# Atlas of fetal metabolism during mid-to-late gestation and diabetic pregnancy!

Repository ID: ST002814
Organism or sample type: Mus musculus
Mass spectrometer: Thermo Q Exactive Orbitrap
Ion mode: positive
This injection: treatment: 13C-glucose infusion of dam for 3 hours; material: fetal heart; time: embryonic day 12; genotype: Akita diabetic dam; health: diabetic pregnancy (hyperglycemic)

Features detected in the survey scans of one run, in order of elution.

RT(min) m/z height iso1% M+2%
18.66 186.918 3.5e4 - -
18.66 418.855 3.5e4 - -
18.66 396.847 3.3e4 - -
18.66 374.891 3.0e4 - -
18.66 502.837 2.9e4 - -
18.66 480.855 2.4e4 - -
18.66 268.901 2.1e4 - -
18.66 112.980 2.1e4 - -
18.66 440.837 2.1e4 - -
18.66 462.818 2.0e4 - -
18.66 710.819 1.9e4 - -
18.66 212.131 1.8e4 - -
18.66 252.889 1.3e4 - -
18.66 84.912 1.2e4 - -
18.66 152.972 1.0e4 - -
18.71 350.847 6.5e4 - -
18.71 558.829 4.4e4 - -
18.71 412.847 3.7e4 - -
18.71 372.828 3.2e4 - -
18.71 212.177 2.3e4 - -
18.71 412.821 2.2e4 - -
18.71 434.829 2.0e4 - -
18.71 224.912 1.9e4 - -
18.71 474.847 1.5e4 - -
18.71 218.895 7.4e3 - -
18.71 120.023 5.8e3 - -
18.77 266.865 1.6e5 - -
18.77 328.865 7.8e4 - -
18.77 306.857 5.8e4 - -
18.77 574.803 4.2e4 - -
18.77 612.759 3.1e4 - -
18.77 596.785 2.9e4 - -
18.77 696.741 2.3e4 - -
18.77 390.865 2.2e4 - -
18.77 388.802 2.2e4 - -
18.77 268.863 2.1e4 - -
18.77 490.821 2.0e4 - -
18.77 512.803 1.5e4 - -
18.77 450.803 1.4e4 - -
18.77 674.759 1.3e4 - -
18.77 144.908 1.3e4 - -
18.77 330.862 1.1e4 - -
18.77 430.819 8.5e3 - -
18.77 510.741 8.4e3 - -
18.77 308.881 7.6e3 - -
18.77 196.117 6.2e3 - -
18.83 366.821 4.7e4 - -
18.83 322.831 4.6e4 - -
18.83 590.777 4.2e4 - -
18.83 428.821 3.8e4 - -
18.83 712.714 2.0e4 - -
18.83 812.670 1.6e4 - -
18.83 796.696 1.6e4 - -
18.83 160.878 1.4e4 - -
18.83 368.818 1.1e4 - -
18.83 550.758 1.0e4 - -
18.83 324.829 9.7e3 - -
18.89 282.838 1.6e5 - -
18.89 122.945 1.3e5 - -
18.89 344.839 8.8e4 - -
18.89 202.891 6.0e4 - -
18.89 306.883 4.9e4 - -
18.89 80.954 4.7e4 - -
18.89 284.837 3.5e4 - -
18.89 628.732 3.1e4 - -
18.89 728.688 2.8e4 - -
18.89 506.795 2.5e4 - -
18.89 406.839 2.5e4 - -
18.89 346.836 2.1e4 - -
18.89 528.777 1.7e4 - -
18.89 160.924 1.6e4 - -
18.89 690.732 1.6e4 - -
18.89 466.777 1.5e4 - -
18.89 176.866 1.3e4 - -
18.89 630.731 1.2e4 - -
18.89 384.792 1.2e4 - -
18.89 766.644 1.2e4 - -
18.89 750.670 1.1e4 - -
18.89 504.733 1.0e4 - -
18.89 124.943 9.9e3 - -
18.89 790.688 9.8e3 - -
18.89 912.627 9.1e3 - -
18.89 636.717 8.7e3 - -
18.89 144.947 7.9e3 - -
18.89 250.062 7.6e3 - -
18.89 667.719 7.2e3 - -
18.89 112.076 6.2e3 - -
18.94 260.857 1.8e5 - -
18.94 360.812 1.0e5 - -
18.94 322.857 9.4e4 - -
18.94 218.865 7.5e4 - -
18.94 444.794 4.8e4 - -
18.94 382.794 4.7e4 - -
18.94 244.883 4.7e4 - -
18.94 606.751 4.7e4 - -
18.94 79.990 4.1e4 - -
18.94 262.855 3.8e4 - -
18.94 324.854 2.4e4 - -
18.94 544.751 2.3e4 - -
18.94 608.749 2.3e4 - -
18.94 421.172 2.3e4 - -
18.94 446.792 1.6e4 - -
18.94 240.873 1.5e4 - -
18.94 482.751 1.4e4 - -
18.94 164.897 1.4e4 - -
18.94 222.901 1.3e4 - -
18.94 176.901 1.3e4 - -
18.94 592.775 1.2e4 - -
18.94 730.688 1.2e4 - -
18.94 284.875 9.9e3 - -
18.94 340.803 9.8e3 - -
18.94 725.683 9.0e3 - -
18.94 687.696 8.4e3 - -
18.94 678.708 7.4e3 - -
18.94 708.705 7.2e3 - -
18.94 164.091 7.2e3 - -
18.94 351.098 6.9e3 - -
18.94 736.673 6.5e3 - -
18.94 508.793 6.2e3 - -
18.94 637.718 6.1e3 - -
19.00 276.831 1.7e5 - -
19.00 298.812 1.6e5 - -
19.00 232.841 9.7e4 - -
19.00 238.875 6.0e4 - -
19.00 140.917 5.6e4 - -
19.00 300.810 5.1e4 - -
19.00 460.768 4.7e4 - -
19.00 644.706 3.9e4 21 45
19.00 422.813 3.6e4 - -
19.00 180.871 3.5e4 - -
19.00 338.805 3.4e4 - -
19.00 522.769 3.3e4 - -
19.00 362.810 2.8e4 - -
19.00 234.839 2.7e4 - -
19.00 340.828 2.7e4 - -
19.00 89.069 1.8e4 - -
19.00 160.894 1.8e4 - -
19.00 462.766 1.7e4 - -
19.00 706.706 1.7e4 - -
19.00 828.644 1.6e4 - -
19.00 240.886 1.5e4 - -
19.00 400.767 1.3e4 - -
19.00 143.926 1.3e4 - -
19.00 928.601 1.2e4 - -
19.00 94.920 1.2e4 - -
19.00 94.927 1.2e4 - -
19.00 666.688 1.1e4 - -
19.00 424.810 1.0e4 - -
19.00 676.705 9.6e3 - -
19.00 866.598 9.5e3 - -
19.00 98.926 9.0e3 - -
19.00 726.682 8.9e3 - -
19.00 546.749 8.8e3 - -
19.00 250.037 8.8e3 - -
19.00 695.683 8.6e3 - -
19.00 603.714 8.0e3 - -
19.00 664.680 6.7e3 - -
19.06 338.831 9.7e4 - -
19.06 288.006 7.5e4 - -
19.06 243.980 6.5e4 - -
19.06 277.094 6.3e4 13 13
19.06 314.786 6.0e4 - -
19.06 278.829 4.8e4 - -
19.06 198.922 4.6e4 - -
19.06 232.040 3.8e4 - -
19.06 398.769 3.1e4 - -
19.06 660.680 3.0e4 - -
19.06 354.778 2.2e4 - -
19.06 316.784 1.9e4 - -
19.06 844.618 1.5e4 - -
19.06 404.777 1.5e4 - -
19.06 524.767 1.3e4 - -
19.06 176.849 1.3e4 - -
19.06 94.955 1.3e4 - -
19.06 682.662 1.2e4 - -
19.06 582.706 1.2e4 - -
19.06 633.715 1.2e4 - -
19.06 290.004 1.1e4 - -
19.06 806.662 1.1e4 - -
19.06 157.979 1.1e4 - -
19.06 602.714 1.0e4 - -
19.06 822.637 1.0e4 - -
19.06 160.955 9.9e3 - -
19.06 594.727 9.0e3 - -
19.06 724.679 8.6e3 - -
19.06 498.724 7.8e3 - -
19.06 930.598 7.7e3 - -
19.06 808.660 7.4e3 - -
19.06 583.737 7.2e3 - -
19.06 356.777 7.1e3 - -
19.06 520.706 6.9e3 - -
19.06 787.652 6.6e3 - -
19.06 717.696 6.4e3 - -
19.11 744.662 2.6e4 38 52
19.11 624.723 2.2e4 43 -
19.11 760.636 1.7e4 - -
19.11 722.679 1.6e4 - -
19.11 176.884 1.3e4 - -
19.11 782.617 1.3e4 - -
19.11 846.617 1.0e4 - -
